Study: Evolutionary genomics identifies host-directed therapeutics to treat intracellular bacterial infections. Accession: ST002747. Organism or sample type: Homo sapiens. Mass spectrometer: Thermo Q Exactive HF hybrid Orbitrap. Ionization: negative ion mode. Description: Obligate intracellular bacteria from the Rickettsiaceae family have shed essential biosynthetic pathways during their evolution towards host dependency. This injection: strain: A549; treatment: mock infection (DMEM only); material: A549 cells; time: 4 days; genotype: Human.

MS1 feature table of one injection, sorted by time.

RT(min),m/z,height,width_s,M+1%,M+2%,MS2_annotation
8.07,108.0125,1.8e6,3,-,-,
8.07,130.0621,1.5e6,3,4,-,
8.07,217.1194,3.8e6,3,9,-,
8.08,88.0404,2.2e6,4,3,-,
8.09,91.0592,3.5e6,3,4,-,
8.09,185.0931,1.5e6,4,10,-,
8.10,91.0037,1.2e7,9,-,-,
8.10,133.0143,8.1e6,4,4,2,C4H5O5-
8.10,203.1038,4.1e6,3,8,3,
8.10,357.1041,1.4e7,3,14,3,C12H21O12-
8.10,231.9317,3.1e6,5,-,-,
8.10,311.0985,1.8e6,3,13,-,C11H19O10-
8.11,347.0752,2.6e6,3,12,32,
8.14,91.0037,1.2e7,4,-,-,
8.16,303.0835,2.3e6,3,11,2,spaglumic acid; C11H16N2O8 [M-H]-
8.25,118.0509,2.3e7,2,5,1,C4H8NO3-
8.25,133.0142,1.2e7,3,-,-,C4H5O5-
8.25,135.0298,2.7e6,5,-,-,Threonic acid; C4H8O5 [M-H]-
8.25,186.0383,1.6e6,3,5,-,
8.26,91.0037,1.3e7,6,-,-,
8.26,170.9910,2.5e6,3,4,-,
8.26,347.0752,1.5e6,3,13,30,
8.30,110.9852,5.1e6,7,-,-,
8.30,245.1142,3.9e6,3,10,1,
8.33,231.0986,5.5e6,4,10,1,C9H15N2O5-
8.34,177.0338,1.7e7,5,5,4,
8.35,91.0037,1.2e7,5,-,-,
8.36,203.1037,4.3e6,3,9,-,
8.36,110.9852,3.1e6,3,-,-,
8.37,213.0106,1.8e6,5,5,-,C5H10N2O3S [M+Cl]-
8.39,133.0142,1.5e7,3,4,-,C4H5O5-
8.41,418.1124,4.7e6,3,16,33,C14H25ClNO11-
8.42,428.1410,3.4e6,3,17,4,Gal.beta.1-4GlcNAc; C14H25NO11 [M+HCOO]-
8.44,91.0037,1.2e7,4,-,-,
8.54,172.0888,1.3e7,3,5,4,
8.57,229.0829,2.1e6,3,11,-,C9H13N2O5-
8.57,145.0618,2.6e7,3,6,1,C5H9N2O3-
8.57,133.0142,1.2e7,6,-,-,C4H5O5-
8.57,165.0404,2.1e6,9,6,-,
8.58,91.0037,1.4e7,11,-,-,
8.58,296.1623,1.4e6,3,10,-,
8.59,150.0931,8.9e7,3,5,1,
8.59,149.0869,6.9e6,3,7,9,
8.59,195.0510,5.4e6,4,6,2,C6H12O7 [M-H]-
8.59,245.0431,4.3e6,3,6,-,C6H14O8P-
8.59,301.1937,3.1e6,2,11,2,
8.60,302.1010,8.2e6,4,11,-,C9H21NO8P-
8.60,201.0880,1.5e6,3,9,-,
8.60,407.1960,1.5e6,3,17,-,
8.62,132.8678,2.5e6,12,-,-,
8.63,302.0518,1.5e7,3,12,-,C11H12NO9-
8.63,107.0541,2.2e6,1,-,-,
8.63,240.0513,2.2e6,3,-,-,
8.64,320.0623,1.0e8,3,12,2,C11H14NO10-
8.64,641.1325,6.4e6,2,23,7,
8.64,418.0394,2.0e6,3,13,3,
8.65,104.0353,5.0e6,3,3,-,C3H6NO3-
8.65,107.0541,4.4e6,2,3,1,
8.65,342.0442,1.7e6,4,-,-,C11H13NNaO10-
8.66,490.0606,1.3e7,6,16,5,C14H21NO16P-
8.71,131.0462,5.2e6,3,4,-,
8.72,138.9847,5.7e6,2,4,-,
8.73,338.9888,6.9e6,8,7,-,C6H13O12P2-
8.76,102.0560,6.2e6,2,4,-,
8.76,319.0627,2.2e6,4,-,-,
8.76,151.0771,2.2e6,3,5,-,
8.76,78.9590,1.7e6,6,-,-,
8.76,148.0583,1.7e6,3,-,-,
8.76,146.0458,1.5e8,3,6,1,C5H8NO4-
8.76,149.0645,3.8e7,3,0,1,
8.76,168.9907,2.7e7,5,3,1,
8.76,96.9696,2.0e7,4,-,-,
8.76,133.0142,1.0e7,4,4,1,C4H5O5-
8.76,316.0439,9.0e6,4,9,2,C8H15NO10P-
8.76,128.0353,6.8e6,3,1,-,C5H6NO3-
8.76,150.0679,2.0e6,3,-,-,
8.76,315.0811,1.4e6,3,13,-,
8.76,105.0748,1.4e6,3,4,-,
8.78,231.9316,7.2e6,25,-,-,
8.78,191.0197,4.6e6,10,6,-,C6H7O7-
8.78,102.0560,4.4e6,2,-,-,
8.80,365.0490,2.3e6,7,11,4,C9H18O13P-
8.84,132.8678,3.8e6,21,-,-,
8.84,179.0560,2.9e6,3,6,-,
8.85,225.0616,2.5e7,3,7,2,
8.85,195.0510,1.5e7,6,6,2,
8.85,215.0328,6.6e6,5,7,33,
8.85,133.0142,6.3e6,6,-,-,C4H5O5-
8.85,112.9856,3.9e6,22,-,-,
8.85,134.8652,3.5e6,13,-,-,
8.85,91.0037,1.4e7,16,-,-,
8.85,190.9284,1.9e6,21,-,-,
8.87,214.0486,7.0e6,4,5,1,C5H13NO6P-
8.90,308.0988,5.8e6,5,13,2,
8.92,217.0829,2.5e6,4,8,-,
8.93,378.0979,4.4e6,3,15,3,
8.94,91.0037,1.3e7,5,-,-,
8.99,171.0063,6.3e6,5,3,-,C3H8O6P-
9.01,346.0558,5.8e6,5,10,2,
9.03,133.0142,5.3e6,6,-,-,C4H5O5-
9.03,476.0748,2.0e6,3,17,3,
9.03,478.0904,1.7e6,3,15,-,
9.03,306.0765,1.2e8,3,11,4,
9.04,613.1608,5.3e6,3,26,10,
9.04,404.0534,1.4e6,4,13,4,
9.05,474.0591,1.0e7,3,15,4,
9.08,229.0829,1.4e6,3,12,-,
9.09,334.9576,4.0e7,2,7,2,
9.09,166.9750,2.9e7,4,3,1,C3H4O6P-
9.09,491.0111,3.9e6,3,15,3,
9.09,396.9942,2.3e6,3,11,-,
9.09,336.9732,1.6e6,3,-,-,
9.10,323.0286,1.2e7,3,10,2,
9.11,228.0642,3.4e7,2,6,1,C6H15NO6P-
9.12,91.0037,1.3e7,5,-,-,
9.12,168.0430,9.9e6,2,4,-,
9.12,421.0056,2.5e6,2,12,-,
9.12,280.0356,2.2e7,3,5,1,
9.12,229.0118,6.5e6,4,-,-,
9.12,326.9887,3.8e6,4,-,-,C5H13O12P2-
9.12,264.9519,2.6e6,2,-,-,
9.12,424.9658,1.6e6,5,-,-,
9.13,378.0126,1.2e7,3,4,3,
9.13,475.9896,9.0e6,3,7,-,
9.13,573.9667,6.7e6,3,-,-,
9.13,671.9440,2.7e6,3,-,-,
9.13,769.9214,1.6e6,3,-,-,
9.14,96.9696,6.6e8,5,0,1,
9.14,194.9464,4.7e8,8,0,2,
9.14,176.9358,1.5e8,8,0,1,
9.14,78.9590,6.6e7,5,-,-,
9.14,488.8774,1.5e7,7,-,-,
9.14,586.8545,5.3e6,7,-,-,
9.14,158.9253,3.1e6,8,-,-,
9.14,73.2326,1.4e6,8,-,-,
9.15,292.9235,1.9e8,7,1,2,
9.15,390.9005,5.0e7,7,-,-,
9.15,73.2313,1.9e6,7,-,-,
9.16,142.9750,1.5e7,11,-,-,
9.16,132.0301,1.7e7,3,5,-,C4H6NO4-
9.16,684.8316,2.2e6,4,-,-,
9.16,230.0069,1.8e6,3,-,-,
9.16,392.9047,1.8e6,7,-,-,
9.17,96.9514,1.1e7,2,-,-,
9.17,194.9570,3.4e6,7,-,-,
9.17,194.9547,2.8e6,8,-,-,
9.17,124.9644,2.2e6,4,-,-,
9.17,412.8824,1.5e6,13,-,-,
9.18,96.9881,6.9e6,1,-,-,
9.18,194.8948,5.0e6,3,-,-,
9.18,176.8912,1.7e6,3,-,-,
9.18,194.9941,3.2e6,3,-,-,
9.21,96.9696,5.0e8,2,-,-,
9.23,78.9590,4.9e7,6,-,-,
9.23,194.8977,4.3e6,3,-,-,
9.23,216.9284,1.4e6,16,-,-,
9.24,314.9054,1.7e6,13,-,-,
9.25,96.9877,7.5e6,2,-,-,
9.25,96.9523,8.0e6,8,-,-,
9.27,96.9510,5.2e6,4,-,-,
9.27,96.9863,5.0e6,2,-,-,
9.28,96.9733,2.6e6,4,-,-,
9.31,96.9875,5.7e6,3,-,-,
9.33,96.9733,1.6e6,6,-,-,
9.34,78.9590,2.0e7,4,-,-,
9.37,96.9514,2.8e6,5,-,-,
9.39,96.9873,2.9e6,5,-,-,
9.39,132.8678,2.7e6,6,-,-,
9.42,154.0621,5.1e6,3,6,-,
9.42,96.9696,1.2e8,6,-,-,
9.46,132.8678,3.2e6,7,-,-,
9.46,134.8651,2.6e6,12,-,-,
9.46,96.9876,1.8e6,3,-,-,
9.48,96.9866,1.5e6,3,-,-,
9.49,173.1043,9.6e6,3,6,-,C6H14N4O2 [M-H]-
9.49,180.1483,4.7e6,3,6,-,
9.51,91.0037,1.4e7,30,-,-,
9.51,112.9855,2.0e6,17,-,-,
9.51,572.0802,4.1e6,3,19,5,
9.52,78.9591,5.8e6,3,-,-,
9.53,241.0119,4.3e6,3,6,-,C6H10O8P-
9.53,338.9887,2.3e6,3,6,3,C6H13O12P2-
9.54,78.9590,4.8e6,3,-,-,
9.56,273.0381,2.9e7,3,8,2,C7H14O9P-
9.56,371.0150,4.8e6,3,8,3,C7H17O13P2-
9.57,459.0313,5.7e6,3,12,4,
9.58,784.1507,1.4e6,3,35,8,
9.60,96.9696,4.2e7,5,-,-,
9.60,184.9856,9.8e6,7,-,-,
9.60,362.0508,1.6e6,4,10,-,
9.61,282.9625,2.2e6,5,4,2,C3H9O11P2-
9.65,259.0224,5.9e7,3,7,2,
9.65,356.9995,1.0e7,5,7,3,C6H15O13P2-
9.65,519.0522,7.3e6,3,14,4,
9.65,231.9316,5.6e6,15,-,-,
9.65,445.0155,2.5e6,3,10,3,
9.65,454.9765,2.2e6,5,9,4,
9.68,96.9696,3.0e7,7,-,-,
9.68,132.8678,1.5e6,7,-,-,
9.69,91.0037,1.4e7,5,-,-,
9.72,191.0197,1.9e7,21,7,-,Citric acid; C6H8O7 [M-H]-
9.72,78.9590,2.7e6,3,-,-,
9.72,210.0285,1.5e6,8,6,-,
9.74,89.0244,1.4e6,6,-,-,
9.74,662.1027,1.1e7,3,24,6,
9.74,760.0798,1.5e6,3,25,6,
9.77,78.9590,1.8e6,2,-,-,
9.79,78.9590,1.9e6,8,-,-,
9.79,78.9590,1.8e6,1,-,-,
9.79,202.1197,1.7e6,3,7,-,C8H16N3O3-
9.80,356.9995,2.1e6,5,8,3,C6H15O13P2-
9.80,399.0464,1.7e6,3,11,3,C9H21O13P2-
9.81,91.0037,1.4e7,5,-,-,
9.81,112.9856,2.7e6,24,-,-,
9.82,274.1409,1.4e6,3,11,-,C11H20N3O5-
9.83,231.9317,4.1e6,7,-,-,
9.84,333.0595,6.8e6,2,10,3,C9H18O11P-
9.85,558.0648,4.3e6,2,18,-,C15H22N5O14P2-
9.86,112.9373,2.8e6,2,-,-,
9.90,606.0749,6.0e7,3,20,5,
9.90,67.3426,1.6e6,3,-,-,
9.94,96.9694,1.5e7,6,-,-,
9.94,370.9787,1.5e6,3,8,-,C6H13O14P2-
9.97,96.9602,4.6e7,2,0,5,
9.97,194.9275,2.4e7,2,0,9,
9.97,91.0037,1.4e7,5,-,-,
9.97,282.9532,9.5e6,3,3,4,
9.97,535.0376,1.7e6,3,18,5,UDP-xylose; C14H22N2O16P2 [M-H]-
10.03,91.0037,1.3e7,4,-,-,
10.04,565.0482,3.4e7,3,18,5,Uridine diphosphate glucose; C15H24N2O17P2 [M-H]-
10.06,259.0225,2.9e6,3,7,2,
10.10,91.0037,1.3e7,5,-,-,
10.10,425.0810,3.5e6,3,14,8,
10.12,158.9785,1.7e7,10,11,14,
10.16,611.1452,1.3e7,3,24,11,
10.16,482.1024,4.1e6,3,17,8,
10.20,742.0693,1.8e6,3,27,8,
10.20,91.0038,9.8e6,2,-,-,
10.23,96.9696,9.4e6,2,-,-,
10.23,184.9856,5.9e6,6,3,1,
10.24,338.9888,2.9e7,3,7,3,C6H13O12P2-
10.24,191.0197,9.0e6,4,6,1,Citric acid; C6H8O7 [M-H]-
10.24,231.9316,1.8e6,11,-,-,
10.25,579.0274,4.0e7,3,18,5,Uridine 5'-diphosphoglucuronic acid; C15H22N2O18P2 [M-H]-
10.26,96.9696,8.8e6,3,-,-,
10.27,91.0037,1.3e7,5,-,-,
10.32,146.9386,1.5e6,41,-,-,
10.33,96.9696,8.0e6,4,-,-,
10.35,96.9696,7.6e6,4,-,-,
10.35,91.0037,1.2e7,2,-,-,
10.35,112.9856,2.1e6,3,-,-,
10.38,146.9386,1.5e6,3,-,-,
10.40,91.0037,1.2e7,3,-,-,
10.43,91.0037,1.1e7,6,-,-,
10.45,96.9696,7.1e6,2,-,-,
10.45,174.9560,4.1e6,17,-,-,
10.47,96.9696,6.4e6,4,-,-,
10.54,91.0037,1.0e7,3,-,-,
10.56,91.0037,1.1e7,2,-,-,
10.58,146.9386,1.6e6,1,-,-,
10.58,96.9696,6.0e6,1,-,-,
10.59,146.9386,1.5e6,1,-,-,
10.61,96.9696,6.1e6,5,-,-,
10.62,91.0037,1.1e7,2,-,-,
10.63,89.0245,1.4e6,51,-,-,
10.73,96.9696,5.9e6,2,-,-,
10.73,112.9856,2.0e6,8,-,-,
10.74,91.0037,1.1e7,6,-,-,
10.76,96.9696,6.1e6,7,-,-,
10.76,112.9856,2.0e6,5,-,-,
10.76,146.9386,1.6e6,5,-,-,
10.79,91.0037,1.1e7,5,-,-,
10.90,91.0037,1.1e7,4,-,-,
10.93,91.0037,1.0e7,2,-,-,
10.93,96.9696,5.5e6,5,-,-,
10.94,146.9386,1.5e6,8,-,-,
10.96,91.0037,1.1e7,3,-,-,
10.96,96.9696,5.6e6,5,-,-,
10.98,146.9386,1.5e6,16,-,-,
11.00,112.9856,2.1e6,24,-,-,
11.00,89.0245,1.6e6,9,-,-,
11.05,91.0037,1.1e7,2,-,-,
11.08,91.0037,1.1e7,4,-,-,
11.09,96.9696,5.5e6,7,-,-,
11.15,91.0037,1.1e7,3,-,-,
11.15,96.9696,5.4e6,3,-,-,
11.17,91.0037,1.1e7,4,-,-,
11.24,91.0037,1.2e7,2,-,-,
11.27,96.9696,5.4e6,3,-,-,
11.29,91.0037,1.1e7,3,-,-,
11.29,112.9856,2.0e6,19,-,-,
11.30,89.0245,1.4e6,1,-,-,
11.34,96.9696,5.2e6,5,-,-,
11.36,91.0038,1.0e7,1,-,-,
11.37,91.0037,1.1e7,1,-,-,
11.39,91.0037,1.1e7,2,-,-,
11.39,96.9696,5.1e6,3,-,-,
11.43,91.0037,1.1e7,3,-,-,
11.49,96.9696,5.3e6,5,-,-,
11.49,89.0245,1.7e6,12,-,-,
11.51,91.0037,1.1e7,4,-,-,
11.54,89.0245,1.7e6,4,-,-,
11.55,91.0038,1.1e7,1,-,-,
11.55,89.0246,1.5e6,1,-,-,
11.57,91.0037,1.1e7,2,-,-,
11.61,96.9696,4.8e6,5,0,-,
11.62,112.9856,1.8e6,2,-,-,
11.63,91.0037,1.1e7,1,-,-,
11.63,89.0245,1.7e6,10,-,-,
11.67,91.0037,1.0e7,3,-,-,
11.71,96.9697,4.3e6,1,-,-,
11.72,96.9696,4.8e6,7,-,-,
11.74,91.0037,1.1e7,2,-,-,
11.74,112.9856,1.8e6,9,-,-,
11.74,89.0245,1.8e6,2,-,-,
11.77,91.0037,1.1e7,4,-,-,
11.78,96.9696,4.8e6,11,0,-,
11.82,91.0038,9.7e6,1,-,-,
11.84,89.0245,1.8e6,14,-,-,
11.84,112.9856,1.8e6,4,-,-,
11.87,91.0038,1.0e7,2,-,-,
11.88,91.0037,1.1e7,1,-,-,
11.88,112.9856,1.8e6,5,-,-,
11.90,91.0037,1.1e7,2,-,-,
11.96,96.9696,4.0e6,2,-,-,
11.98,112.9856,1.9e6,3,-,-,
12.00,89.0246,1.4e6,2,-,-,
